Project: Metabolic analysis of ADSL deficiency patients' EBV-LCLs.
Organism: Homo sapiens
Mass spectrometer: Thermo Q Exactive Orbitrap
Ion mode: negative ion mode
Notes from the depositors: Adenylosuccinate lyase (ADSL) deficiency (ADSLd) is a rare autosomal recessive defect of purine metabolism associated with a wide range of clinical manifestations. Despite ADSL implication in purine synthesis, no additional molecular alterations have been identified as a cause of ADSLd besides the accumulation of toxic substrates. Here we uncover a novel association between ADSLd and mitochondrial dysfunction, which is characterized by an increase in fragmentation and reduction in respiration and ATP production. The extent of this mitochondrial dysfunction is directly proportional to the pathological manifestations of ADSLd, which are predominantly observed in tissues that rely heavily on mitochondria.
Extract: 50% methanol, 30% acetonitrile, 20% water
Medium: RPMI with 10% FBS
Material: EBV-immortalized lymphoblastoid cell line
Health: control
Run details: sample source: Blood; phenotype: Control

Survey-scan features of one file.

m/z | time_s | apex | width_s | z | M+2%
168.043 | 667 | 6.6e5 | 14 | - | -
226.049 | 667 | 3.1e5 | 12 | - | -
174.947 | 667 | 1.7e5 | 16 | - | -
138.980 | 667 | 1.6e5 | 14 | - | -
520.145 | 667 | 1.3e5 | 8 | - | -
243.099 | 667 | 8.7e4 | 12 | - | -
166.027 | 667 | 8.2e4 | 14 | - | -
102.020 | 667 | 7.9e4 | 35 | - | -
273.038 | 667 | 6.6e4 | 9 | - | -
260.036 | 667 | 5.7e4 | 15 | - | -
169.051 | 667 | 5.6e4 | 18 | - | -
90.971 | 669 | 6.8e5 | 15 | - | -
280.036 | 669 | 4.4e5 | 11 | - | -
95.962 | 669 | 4.3e5 | 10 | - | -
427.126 | 669 | 3.8e5 | 10 | 1 | -
132.026 | 669 | 3.7e5 | 6 | - | -
125.900 | 669 | 3.3e5 | 20 | - | -
266.041 | 669 | 2.8e5 | 13 | - | -
449.108 | 669 | 2.5e5 | 11 | - | -
200.069 | 669 | 2.2e5 | 12 | - | -
365.125 | 669 | 1.4e5 | 9 | - | -
328.042 | 669 | 1.3e5 | 13 | - | -
242.080 | 669 | 1.2e5 | 10 | - | -
155.983 | 669 | 9.1e4 | 10 | - | -
229.059 | 669 | 8.1e4 | 11 | - | -
548.192 | 669 | 7.4e4 | 8 | - | -
132.005 | 669 | 6.4e4 | 9 | - | -
337.094 | 669 | 6.2e4 | 10 | - | -
245.056 | 669 | 5.9e4 | 13 | - | -
152.927 | 669 | 5.4e4 | 19 | - | -
238.017 | 669 | 5.2e4 | 8 | - | -
180.952 | 670 | 3.8e5 | 14 | - | -
225.065 | 670 | 3.5e5 | 12 | - | -
118.952 | 670 | 2.2e5 | 14 | - | -
322.037 | 670 | 1.6e5 | 11 | - | -
471.090 | 670 | 1.2e5 | 9 | - | -
103.060 | 670 | 9.8e4 | 33 | - | -
98.974 | 670 | 9.0e4 | 15 | - | -
542.127 | 670 | 6.1e4 | 8 | - | -
131.035 | 671 | 2.3e5 | 20 | - | -
136.962 | 671 | 1.8e5 | 15 | - | -
183.077 | 671 | 7.4e4 | 28 | - | -
489.143 | 671 | 6.7e4 | 15 | - | -
242.944 | 671 | 5.8e4 | 6 | - | -
183.103 | 671 | 5.7e4 | 63 | - | -
135.030 | 672 | 1.6e5 | 25 | - | -
343.091 | 672 | 6.1e4 | 10 | - | -
304.061 | 674 | 1.2e5 | 18 | - | -
306.034 | 674 | 1.1e5 | 10 | - | -
350.024 | 674 | 1.0e5 | 19 | - | -
244.034 | 674 | 9.5e4 | 16 | - | -
158.082 | 674 | 8.5e4 | 82 | - | -
184.038 | 674 | 7.5e4 | 14 | - | -
171.031 | 674 | 6.8e4 | 35 | - | -
104.035 | 675 | 6.8e5 | 10 | - | -
131.046 | 675 | 5.3e5 | 14 | - | -
118.051 | 675 | 3.0e5 | 18 | - | -
154.062 | 675 | 2.5e5 | 13 | - | -
219.186 | 675 | 8.2e4 | 10 | - | -
220.083 | 675 | 7.3e4 | 52 | - | -
372.006 | 675 | 7.2e4 | 14 | - | -
143.916 | 676 | 2.4e5 | 5 | - | -
393.988 | 676 | 8.9e4 | 15 | - | -
343.064 | 676 | 7.8e4 | 14 | - | -
174.077 | 676 | 6.7e4 | 21 | - | -
262.145 | 676 | 6.2e4 | 35 | - | -
315.058 | 676 | 5.6e4 | 42 | - | -
219.209 | 676 | 5.2e4 | 34 | - | -
80.012 | 677 | 4.0e5 | 289 | - | -
170.102 | 677 | 1.3e5 | 21 | - | -
128.072 | 677 | 5.8e4 | 15 | - | -
218.067 | 677 | 5.6e4 | 45 | - | -
76.970 | 679 | 4.3e5 | 29 | - | -
334.126 | 679 | 3.9e5 | 9 | 1 | -
112.041 | 679 | 3.4e5 | 18 | - | -
190.018 | 679 | 1.6e5 | 13 | - | -
175.025 | 679 | 1.2e5 | 15 | - | -
363.091 | 679 | 1.1e5 | 10 | - | -
120.046 | 679 | 8.0e4 | 18 | - | -
72.009 | 679 | 5.9e4 | 32 | - | -
84.991 | 679 | 5.8e4 | 54 | - | -
144.975 | 680 | 6.5e5 | 77 | - | -
404.105 | 680 | 3.2e5 | 10 | - | -
236.078 | 680 | 3.0e5 | 11 | - | -
239.129 | 680 | 7.5e4 | 34 | - | -
167.035 | 680 | 5.9e4 | 38 | - | -
139.040 | 680 | 5.9e4 | 43 | - | -
155.035 | 680 | 5.6e4 | 48 | - | -
319.126 | 681 | 4.3e5 | 10 | 1 | -
184.968 | 681 | 3.0e5 | 49 | - | -
206.047 | 681 | 6.9e4 | 26 | - | -
149.045 | 681 | 6.0e4 | 50 | - | -
223.109 | 681 | 5.2e4 | 20 | - | -
187.996 | 682 | 6.0e4 | 8 | - | -
261.073 | 682 | 5.2e4 | 8 | - | -
95.980 | 684 | 7.0e5 | 164 | - | -
126.905 | 684 | 1.6e5 | 49 | - | -
174.962 | 684 | 8.0e4 | 21 | - | -
171.006 | 685 | 7.1e5 | 11 | - | -
78.919 | 685 | 2.8e5 | 42 | - | -
